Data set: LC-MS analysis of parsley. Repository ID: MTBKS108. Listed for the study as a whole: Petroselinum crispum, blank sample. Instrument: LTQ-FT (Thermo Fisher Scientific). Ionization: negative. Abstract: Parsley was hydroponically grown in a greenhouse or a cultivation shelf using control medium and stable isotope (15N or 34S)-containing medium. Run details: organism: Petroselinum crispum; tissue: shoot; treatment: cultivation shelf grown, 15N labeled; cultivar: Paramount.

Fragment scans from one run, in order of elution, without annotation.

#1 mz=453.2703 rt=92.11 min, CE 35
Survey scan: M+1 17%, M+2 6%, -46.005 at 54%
strong (>30%): 407.4090
weak (<5%): 435.1990 409.1514

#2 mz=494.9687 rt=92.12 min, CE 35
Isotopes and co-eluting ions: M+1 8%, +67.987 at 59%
strong (>30%): 431.1036
weak (<5%): 479.4914 477.2648 476.3586 466.3431 451.0980 448.3085

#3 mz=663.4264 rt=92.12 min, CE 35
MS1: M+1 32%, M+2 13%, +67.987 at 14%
strong (>30%): 617.3965 599.1841 559.3276 541.2757
medium (5-30%): 645.5092 644.7392 618.8267 578.8293 523.4202 505.5965 501.1207 483.2019 420.3152 359.3870

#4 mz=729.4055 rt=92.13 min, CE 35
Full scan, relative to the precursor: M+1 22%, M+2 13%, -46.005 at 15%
strong (>30%): 711.4533 710.2692 683.6540 682.5166 675.0247 453.2551
medium (5-30%): 715.0274 687.3255 636.9617 597.4854 565.5503 487.5089 463.5656 371.3471

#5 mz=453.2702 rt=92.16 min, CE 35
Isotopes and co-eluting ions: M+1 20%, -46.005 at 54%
strong (>30%): 407.3498
medium (5-30%): 435.1192
weak (<5%): 255.3291

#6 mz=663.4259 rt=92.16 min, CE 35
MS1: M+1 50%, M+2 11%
strong (>30%): 617.3539 559.1067 541.5003
medium (5-30%): 645.5035 627.3491 626.5012 625.0849 599.5340 598.7352 595.5450 581.4243 559.7138 533.3844 483.4835

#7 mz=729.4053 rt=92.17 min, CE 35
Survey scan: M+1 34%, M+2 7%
strong (>30%): 683.2198
medium (5-30%): 714.8093 710.5621 706.3074 700.1329 693.4359 685.4851 675.5295 645.2237 561.5516 499.0400 451.3976 421.0031 312.9682

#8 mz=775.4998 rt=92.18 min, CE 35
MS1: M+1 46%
strong (>30%): 505.4697 487.3640 413.3947
medium (5-30%): 757.2441 431.4312 415.3713 287.3419
weak (<5%): 731.1992 729.5147 707.6752 701.8035 527.2780 507.2251 489.3806

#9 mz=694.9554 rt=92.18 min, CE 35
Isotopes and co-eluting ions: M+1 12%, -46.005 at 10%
strong (>30%): 631.0336
weak (<5%): 680.4978 676.5441 651.4575 650.7126 608.5345 494.3421 463.3729 433.1393

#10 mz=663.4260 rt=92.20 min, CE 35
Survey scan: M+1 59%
strong (>30%): 617.2280 599.5610 559.2834 541.3577 501.2643 483.4574
medium (5-30%): 645.4813 643.1356 579.5417 574.4453 523.4368 505.5156 349.1756 285.0239

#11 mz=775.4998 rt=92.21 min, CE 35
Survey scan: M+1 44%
strong (>30%): 505.4841 487.3305 431.3839 413.3152
medium (5-30%): 757.5389 507.3958
weak (<5%): 729.7124 465.2845 445.1415 433.2009 345.3607 291.2970 285.1520 219.1921

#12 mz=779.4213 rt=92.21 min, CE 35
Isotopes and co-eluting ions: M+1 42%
strong (>30%): 733.5235
medium (5-30%): 761.5503 735.4913 715.5046 501.2418
weak (<5%): 727.0981 705.2163 507.8281 483.2280 465.4318 433.1172 308.3402 265.0216 249.0493

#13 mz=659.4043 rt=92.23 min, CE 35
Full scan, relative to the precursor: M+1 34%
strong (>30%): 475.4606 277.2053 201.1785
medium (5-30%): 642.2996 641.4208 623.6929 615.4246 613.3679 612.7573 597.7816 519.0287 479.2984 431.7418 381.2078

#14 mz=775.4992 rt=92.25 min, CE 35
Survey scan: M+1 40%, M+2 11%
strong (>30%): 505.4678 487.4316 431.2987 413.3683
medium (5-30%): 729.3808 287.3286
weak (<5%): 757.4451 707.0629 701.8489 691.3266 527.3171 489.3036 463.2967 291.3044

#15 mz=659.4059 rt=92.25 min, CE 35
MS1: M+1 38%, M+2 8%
strong (>30%): 475.2388 277.1481 201.1411
medium (5-30%): 640.8588 635.8034 626.8657 615.1455 613.3599 612.6869 567.3926 523.3799 483.2457 449.2620 427.2058

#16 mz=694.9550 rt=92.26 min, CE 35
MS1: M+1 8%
strong (>30%): 631.0639
weak (<5%): 676.6205 671.3866 658.5536 612.9586 535.3576 381.0662

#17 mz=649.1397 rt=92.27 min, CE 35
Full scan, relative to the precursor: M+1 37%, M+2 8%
strong (>30%): 605.3871
medium (5-30%): 631.4092 603.0167 601.2932 595.3973 594.5041 587.5504 580.6388 567.2390 565.4509 349.0250 279.3297 277.1559 266.1367

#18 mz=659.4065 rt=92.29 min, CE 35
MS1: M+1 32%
strong (>30%): 475.3633 277.3386 201.1670
medium (5-30%): 641.6108 640.8632 613.0290 585.3412 575.2899
weak (<5%): 627.4322 625.4407 616.6365 590.8618 583.2298 457.1741

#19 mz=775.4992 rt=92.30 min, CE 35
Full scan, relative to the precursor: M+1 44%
strong (>30%): 506.3716 505.3995 488.4690 487.3539 431.4141
medium (5-30%): 758.4088 730.2491 507.4555 432.4095 414.4249 287.3301
weak (<5%): 730.8670 508.5654 489.8242

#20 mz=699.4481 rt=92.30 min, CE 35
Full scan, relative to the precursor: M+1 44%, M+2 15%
strong (>30%): 553.5133
medium (5-30%): 535.5994
weak (<5%): 684.6996 681.4711 680.4341 653.0991

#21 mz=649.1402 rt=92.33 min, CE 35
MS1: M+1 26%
strong (>30%): 631.0725 605.4324
medium (5-30%): 616.5757 603.2136 602.3897 594.9918 589.2231 577.2678 397.3641 279.0365
weak (<5%): 631.8872 565.3284 546.4647 273.9995

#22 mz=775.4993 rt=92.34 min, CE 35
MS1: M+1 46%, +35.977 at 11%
strong (>30%): 506.5015 505.4213 488.4240 487.3184 414.4211 413.3481
medium (5-30%): 758.5107 749.6326 730.4879 680.6199 508.5394 445.9946 432.4284 431.2906

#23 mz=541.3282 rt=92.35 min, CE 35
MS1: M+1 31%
strong (>30%): 481.3384
medium (5-30%): 523.3339
weak (<5%): 524.3676 511.7233 497.2175 495.2914 467.3282 411.4554 345.3153 329.4005 288.9964 255.2925 243.0085

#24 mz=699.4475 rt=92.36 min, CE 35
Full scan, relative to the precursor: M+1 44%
strong (>30%): 553.5941
weak (<5%): 681.4547 655.2849 652.9958 593.1950 538.3372 535.6343

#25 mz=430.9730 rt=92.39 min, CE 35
strong (>30%): 280.9908 168.9581 145.0058
medium (5-30%): 413.4690 412.4917 403.4752 387.3660 384.8301 342.0955 341.1603 340.3857 269.1268 231.0644 163.0556

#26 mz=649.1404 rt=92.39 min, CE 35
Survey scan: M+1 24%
strong (>30%): 605.3291
medium (5-30%): 631.2227 630.2314 624.3781 612.6830 603.2155 602.2682 594.7534 563.5646 465.1606 451.6577 447.3223 373.3688 300.0632

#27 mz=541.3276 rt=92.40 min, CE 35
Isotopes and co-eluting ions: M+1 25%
strong (>30%): 481.3908
medium (5-30%): 523.2242
weak (<5%): 525.5938 523.9689 497.2877 495.3904 483.3140 443.3154 311.2305 227.0710

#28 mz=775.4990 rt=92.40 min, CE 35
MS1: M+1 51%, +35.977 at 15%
strong (>30%): 506.4016 505.3716 488.3829 487.3833 414.2638 413.3668
medium (5-30%): 757.9947 730.4467 432.4938 431.2655 288.2103 287.3261
weak (<5%): 692.0864 269.2341

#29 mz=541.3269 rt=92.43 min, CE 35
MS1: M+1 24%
strong (>30%): 481.4352
medium (5-30%): 523.2358
weak (<5%): 495.2247 468.1031

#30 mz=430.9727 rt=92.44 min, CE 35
strong (>30%): 413.3506 386.6707 385.1771 280.9375 169.0215
medium (5-30%): 422.3047 414.1982 387.4448 342.1855 340.4143 339.2852 269.1957 153.1628 144.9495

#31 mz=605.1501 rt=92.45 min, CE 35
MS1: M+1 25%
strong (>30%): 563.3166 545.3148 269.1081
medium (5-30%): 587.2423 568.3100 473.2719 443.3402
weak (<5%): 587.9067 561.2569 558.5781 556.3157 551.6188 540.2887 474.4414

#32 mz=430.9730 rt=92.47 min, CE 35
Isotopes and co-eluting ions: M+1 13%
strong (>30%): 413.2320 281.0040 168.9511 145.0333
medium (5-30%): 412.2742 411.0978 385.2879 342.4113 340.3911 269.1382 268.1162 257.2501 230.9462 162.9937

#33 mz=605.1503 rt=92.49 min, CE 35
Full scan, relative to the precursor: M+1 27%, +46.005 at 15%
strong (>30%): 563.3320 545.2342 269.1328
medium (5-30%): 587.2999 568.9225 558.7874 473.2683 311.1331
weak (<5%): 564.3773 559.4711 542.3807 443.2360 401.2737 293.0723

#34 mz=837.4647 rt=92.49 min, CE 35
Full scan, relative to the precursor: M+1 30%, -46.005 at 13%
strong (>30%): 791.3885
medium (5-30%): 819.5946 818.3432 815.2286 793.4649 774.4150 585.4772 572.6703 341.2963
weak (<5%): 747.1696 705.8658 653.2582 625.2296 277.0318

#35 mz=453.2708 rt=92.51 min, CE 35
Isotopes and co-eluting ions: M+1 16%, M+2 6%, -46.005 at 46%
strong (>30%): 407.3235
weak (<5%): 435.0815

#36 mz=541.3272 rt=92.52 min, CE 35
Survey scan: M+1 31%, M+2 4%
strong (>30%): 482.4663
medium (5-30%): 524.4539 481.5786
weak (<5%): 506.5676 497.2434 455.4086 313.0329

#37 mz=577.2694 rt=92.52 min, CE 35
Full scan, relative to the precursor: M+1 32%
strong (>30%): 530.9534 299.1658 225.0443
medium (5-30%): 561.4313 559.3539 541.6071 535.0518 521.5167 277.2206 242.9890
weak (<5%): 532.3778 524.5427 489.3464 463.0485

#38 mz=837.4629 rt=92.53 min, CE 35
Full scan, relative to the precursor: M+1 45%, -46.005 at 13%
strong (>30%): 791.7065 790.8206
medium (5-30%): 819.5271 818.5402 776.9516 746.5826 703.5525 608.9655 559.2160 478.6859 427.4923
weak (<5%): 820.4520 599.3781 467.4470

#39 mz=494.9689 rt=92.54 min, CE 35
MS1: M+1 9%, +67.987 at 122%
strong (>30%): 431.1069
medium (5-30%): 477.3695
weak (<5%): 479.0296 476.2088 458.5442 456.3415 448.3157 433.3593 411.1141 389.3524 313.6793 296.3711 255.1842

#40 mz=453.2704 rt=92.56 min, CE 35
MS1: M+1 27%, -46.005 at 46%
strong (>30%): 407.3399
medium (5-30%): 435.2679

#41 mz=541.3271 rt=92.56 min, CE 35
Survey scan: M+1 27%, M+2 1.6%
strong (>30%): 482.4110
medium (5-30%): 524.4988 481.5581
weak (<5%): 496.4705

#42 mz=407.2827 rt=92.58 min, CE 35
strong (>30%): 389.3570
medium (5-30%): 343.4197

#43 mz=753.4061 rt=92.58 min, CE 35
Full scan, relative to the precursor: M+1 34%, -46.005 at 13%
strong (>30%): 707.5505 277.3076
weak (<5%): 734.7331 690.3947 689.6323 685.7010 613.3266 513.1329 492.8484 481.5228 471.2878 470.6631 445.4047 429.4970

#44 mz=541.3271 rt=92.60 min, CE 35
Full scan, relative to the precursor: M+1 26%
strong (>30%): 482.4946
weak (<5%): 524.4254 498.5248 497.0673 468.1786

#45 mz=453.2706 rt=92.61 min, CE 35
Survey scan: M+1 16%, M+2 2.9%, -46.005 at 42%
strong (>30%): 407.3484
medium (5-30%): 435.1335
weak (<5%): 255.3015

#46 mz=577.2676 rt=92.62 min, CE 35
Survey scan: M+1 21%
strong (>30%): 299.0689 225.0919
medium (5-30%): 559.7921 558.7779 541.1512 533.4440 277.2898 243.1370 207.0504 182.9042
weak (<5%): 521.3801 503.1516 431.1810 317.0986

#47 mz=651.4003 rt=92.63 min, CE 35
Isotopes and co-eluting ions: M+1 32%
strong (>30%): 255.2574 215.1857
medium (5-30%): 633.3121 632.6817 631.1859 619.4222 615.7913 607.3327 597.3765 561.0576 505.4177 453.4399 395.1846
weak (<5%): 604.3943

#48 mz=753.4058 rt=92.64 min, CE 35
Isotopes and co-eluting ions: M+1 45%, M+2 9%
strong (>30%): 707.4824 277.3276
medium (5-30%): 706.8519 689.4666 481.4128 429.3447 253.1542
weak (<5%): 736.3317 735.3537 709.2715 597.8163 512.9944 447.3303 235.0492

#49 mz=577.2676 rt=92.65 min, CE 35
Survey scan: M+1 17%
strong (>30%): 225.0738
medium (5-30%): 559.2911 550.4830 546.3863 533.4268 523.3950 522.6837 509.2894 317.0449 299.1738 243.0478 206.9494 174.0486
weak (<5%): 419.3660

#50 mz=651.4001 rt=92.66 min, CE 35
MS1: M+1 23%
strong (>30%): 255.3172 215.1266
medium (5-30%): 633.7603 631.2340 607.4533 605.6023 597.5998 577.3524 453.4309
weak (<5%): 623.5771 606.3708 551.9173 435.4322 343.0677

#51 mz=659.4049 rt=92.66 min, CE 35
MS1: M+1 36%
strong (>30%): 641.4397 475.2971 277.2040 201.1986
medium (5-30%): 644.5952 643.4821 642.3658 633.8163 612.8504 595.1635 575.2452 505.1437 399.3307 190.8842

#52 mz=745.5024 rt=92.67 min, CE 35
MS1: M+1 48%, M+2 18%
strong (>30%): 681.1050 279.2455
medium (5-30%): 727.6834 667.3530 600.0482 509.4413 507.2562 489.3398 483.3669 465.2660 415.3817
weak (<5%): 709.2199 598.1429 538.6190

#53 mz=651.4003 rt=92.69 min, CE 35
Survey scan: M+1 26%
strong (>30%): 453.2645 255.2314 215.1545
medium (5-30%): 642.6883 634.3464 633.3207 631.1309 615.0406 607.3338 605.3042 597.1735 413.1884
weak (<5%): 628.2280 577.4241

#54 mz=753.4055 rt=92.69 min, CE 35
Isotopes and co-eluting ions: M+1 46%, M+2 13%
strong (>30%): 708.5688
medium (5-30%): 736.4374 707.4811 690.4861 514.0472 430.2377 278.3410 277.2885
weak (<5%): 710.3112 608.4913 607.4763 586.3917 481.4534 425.2119

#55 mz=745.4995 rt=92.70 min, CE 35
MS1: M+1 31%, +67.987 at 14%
strong (>30%): 681.0947 279.3157 255.2577
medium (5-30%): 727.1811 723.2917 701.3348 698.5137 643.5239 509.5005 507.4507 503.0153 489.1873 465.4346 415.4374

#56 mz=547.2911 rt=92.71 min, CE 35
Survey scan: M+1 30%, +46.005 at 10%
strong (>30%): 529.3963 511.2700 509.1913 503.3677 502.2549 501.3301 493.5159
medium (5-30%): 525.0496 505.1081 490.4618 488.2653 475.4045 467.4398 463.5516

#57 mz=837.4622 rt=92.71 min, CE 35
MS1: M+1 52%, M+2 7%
strong (>30%): 792.6028 791.7110 790.6552
medium (5-30%): 829.5349 820.6725 802.6011 793.3603 784.1359 742.1877 644.2901 542.5460 508.4338 497.5203 325.1288

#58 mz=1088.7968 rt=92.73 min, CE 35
strong (>30%): 1043.6428 713.6649
medium (5-30%): 1061.9607 1055.1343 1042.3693 984.1511 935.8822 933.9546 837.7150 788.5557 758.6722 717.6200 544.6625 504.4708

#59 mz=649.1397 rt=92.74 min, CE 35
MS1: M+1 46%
strong (>30%): 631.1589 605.3393
medium (5-30%): 606.0733 603.3071 594.4460 588.0082 503.2714
weak (<5%): 609.7761 604.0911 595.3666 575.2206 465.7872 451.4736 446.3718

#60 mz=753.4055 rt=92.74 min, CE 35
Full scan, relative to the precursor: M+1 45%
strong (>30%): 708.4756
medium (5-30%): 745.1440 707.6738 514.1036
weak (<5%): 737.1328 736.0151 731.6470 713.2634 638.6988 513.0558 482.4698 428.6990 254.2602 253.1696

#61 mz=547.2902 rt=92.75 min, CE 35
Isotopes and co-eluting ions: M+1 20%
strong (>30%): 532.3143 529.8204 519.0937 502.7365 462.7429 249.1460
medium (5-30%): 528.9716 511.4965 510.3104 509.0589 503.4164 501.4547 475.4500 315.3635

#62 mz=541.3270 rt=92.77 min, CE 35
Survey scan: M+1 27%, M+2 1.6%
strong (>30%): 481.3449

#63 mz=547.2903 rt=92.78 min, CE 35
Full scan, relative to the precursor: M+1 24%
strong (>30%): 529.5665 528.8230 511.5911 503.0341 501.2224
medium (5-30%): 505.1877 479.9288 478.8207 399.2434 369.4126 343.2265 341.0119 258.3038 249.2235

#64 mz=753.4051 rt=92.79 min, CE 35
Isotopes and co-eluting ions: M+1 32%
strong (>30%): 708.4901 277.3124
medium (5-30%): 707.8039 514.2648 430.3224 429.2230 278.3036
weak (<5%): 692.5005 690.4372 671.5260 608.2686 512.9256 448.2858 253.0298

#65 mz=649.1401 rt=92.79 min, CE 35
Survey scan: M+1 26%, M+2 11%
strong (>30%): 605.3992
medium (5-30%): 640.6339 631.3644 630.5423 604.4499 602.1385 593.5194 588.7924 545.1463 542.6867 464.4967 449.3162 433.4725 249.2689

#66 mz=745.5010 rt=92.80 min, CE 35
strong (>30%): 681.0806 415.3378 255.2570
medium (5-30%): 709.3886 707.5566 701.5746 699.2271 698.6030 599.2249 509.5345 507.4419 493.4235 489.3860 465.5493

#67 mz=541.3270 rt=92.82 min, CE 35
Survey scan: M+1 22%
strong (>30%): 481.3334

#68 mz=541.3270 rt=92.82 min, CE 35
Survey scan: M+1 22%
strong (>30%): 483.4503
medium (5-30%): 525.3832 499.5137 482.3401 481.4883
weak (<5%): 498.3244 471.3672 457.3964 343.3580

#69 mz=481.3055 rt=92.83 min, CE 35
strong (>30%): 463.3198 462.3874 437.2347 435.5115 224.9937
medium (5-30%): 450.9413 449.0900 434.7009 423.3827 419.3248 393.1421 281.0947 256.2557 243.2328

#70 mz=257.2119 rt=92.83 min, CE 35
strong (>30%): 239.1807
medium (5-30%): 246.9761 221.0882 219.2334 199.0300 172.9356 143.0556
weak (<5%): 241.1736 229.0859 186.8413 170.8970 164.9452 155.1409 130.1071

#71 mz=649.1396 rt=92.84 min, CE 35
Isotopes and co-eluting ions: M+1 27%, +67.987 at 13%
strong (>30%): 630.9220 605.2286
medium (5-30%): 633.5462 632.3579 625.7581 616.2183 606.3737 604.5106 565.0007 563.6204 545.5778 503.3792 467.5651 365.1449

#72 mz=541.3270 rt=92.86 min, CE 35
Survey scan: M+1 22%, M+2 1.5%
strong (>30%): 481.3286

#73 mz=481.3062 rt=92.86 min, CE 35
strong (>30%): 255.2743
weak (<5%): 463.3495 435.3015 243.1676 225.0373

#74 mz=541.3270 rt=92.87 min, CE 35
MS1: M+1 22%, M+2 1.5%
strong (>30%): 483.4345
medium (5-30%): 525.3347 482.3892 481.4501
weak (<5%): 507.2619 498.5164 497.0306 475.2317 440.2481 364.0893

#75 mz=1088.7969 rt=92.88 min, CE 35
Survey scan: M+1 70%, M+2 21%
strong (>30%): 1060.8881 1053.7256 1043.5488 1025.9768 966.0914 957.8794 758.7544 741.5717 715.7279 655.1948 465.4706
medium (5-30%): 1024.9406 1013.1646 740.0324

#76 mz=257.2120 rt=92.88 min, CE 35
strong (>30%): 239.1392 213.0957 211.2669
medium (5-30%): 241.1928 229.0358 221.0919 197.1867 195.1742 184.9715 183.1244 173.1349 169.0193
weak (<5%): 240.2524 167.1808

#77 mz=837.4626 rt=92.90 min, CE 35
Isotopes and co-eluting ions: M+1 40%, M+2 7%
strong (>30%): 791.5764 790.6308
medium (5-30%): 819.6367 792.8775 773.5217 723.2026 523.2639 481.6586 323.2661 287.0750 249.2400
weak (<5%): 800.5803 709.9966 253.2896

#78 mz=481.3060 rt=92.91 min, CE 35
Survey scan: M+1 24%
strong (>30%): 255.2612
weak (<5%): 463.3869 435.1832 243.0755 225.0912

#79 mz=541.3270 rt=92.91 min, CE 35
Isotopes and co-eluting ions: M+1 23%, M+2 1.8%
strong (>30%): 483.4145
medium (5-30%): 482.3273 481.3148
weak (<5%): 525.4318 507.6539 503.9911 499.3818 497.2202 489.3036 389.7087

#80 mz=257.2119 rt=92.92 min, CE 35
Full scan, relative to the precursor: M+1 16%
strong (>30%): 239.1930 229.2634 213.1903 211.2527 172.9391
medium (5-30%): 241.1527 237.1063 225.2348 215.1861 196.1641 195.1301 177.0587 130.8795 86.8655

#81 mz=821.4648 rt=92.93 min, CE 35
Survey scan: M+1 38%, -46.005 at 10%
strong (>30%): 803.2061 802.4077 775.3527 325.2020
medium (5-30%): 805.3898 803.9124 774.4370 758.4708 728.6590 725.4677 676.7673 541.1400 509.2092 248.8891

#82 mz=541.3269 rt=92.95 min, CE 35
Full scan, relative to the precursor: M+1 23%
strong (>30%): 482.3882
medium (5-30%): 481.5530

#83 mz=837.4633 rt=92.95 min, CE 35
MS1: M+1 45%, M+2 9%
strong (>30%): 791.5043 790.8315 323.2515
medium (5-30%): 793.3140 790.2103 773.3962 640.5734 605.4739 559.3226 555.3591 541.3344 485.0620 305.3790 249.1524

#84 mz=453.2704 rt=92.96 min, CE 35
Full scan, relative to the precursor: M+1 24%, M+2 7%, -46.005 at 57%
strong (>30%): 407.3444
medium (5-30%): 435.0658

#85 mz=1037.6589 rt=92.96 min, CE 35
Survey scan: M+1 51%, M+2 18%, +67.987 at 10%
strong (>30%): 1017.1871 982.5614 961.7778 887.7499 741.5432 712.7086 550.3716 473.2254 325.2764
medium (5-30%): 953.3379 594.5520

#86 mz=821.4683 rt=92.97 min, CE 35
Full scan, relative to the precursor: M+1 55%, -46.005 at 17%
strong (>30%): 803.2322 325.2097
medium (5-30%): 788.0280 777.9538 763.1538 750.4743 731.3251 725.5325 724.7736 655.3110 585.6100 581.4340 577.0543 322.0274

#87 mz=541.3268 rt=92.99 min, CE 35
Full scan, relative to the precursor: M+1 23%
strong (>30%): 482.3986
medium (5-30%): 481.5837

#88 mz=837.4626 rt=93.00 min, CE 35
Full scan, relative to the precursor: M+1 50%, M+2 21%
strong (>30%): 791.4686 790.4286 323.2656
medium (5-30%): 793.4272 773.2643 769.7885 687.1949 541.1776 538.4385 445.5145 371.1157 305.2671 287.3322 253.2729

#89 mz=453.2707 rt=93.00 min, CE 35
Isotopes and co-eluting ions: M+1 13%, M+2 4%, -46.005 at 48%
strong (>30%): 407.3380
weak (<5%): 435.3139

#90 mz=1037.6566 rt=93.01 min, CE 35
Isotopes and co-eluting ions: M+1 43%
strong (>30%): 1019.4882 1015.2014 909.4318
medium (5-30%): 1018.0087 875.6542 849.4532 767.3611 751.4996 709.0422 703.8925 587.6121

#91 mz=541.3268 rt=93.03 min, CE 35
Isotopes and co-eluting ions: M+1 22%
strong (>30%): 482.3932
medium (5-30%): 481.5588
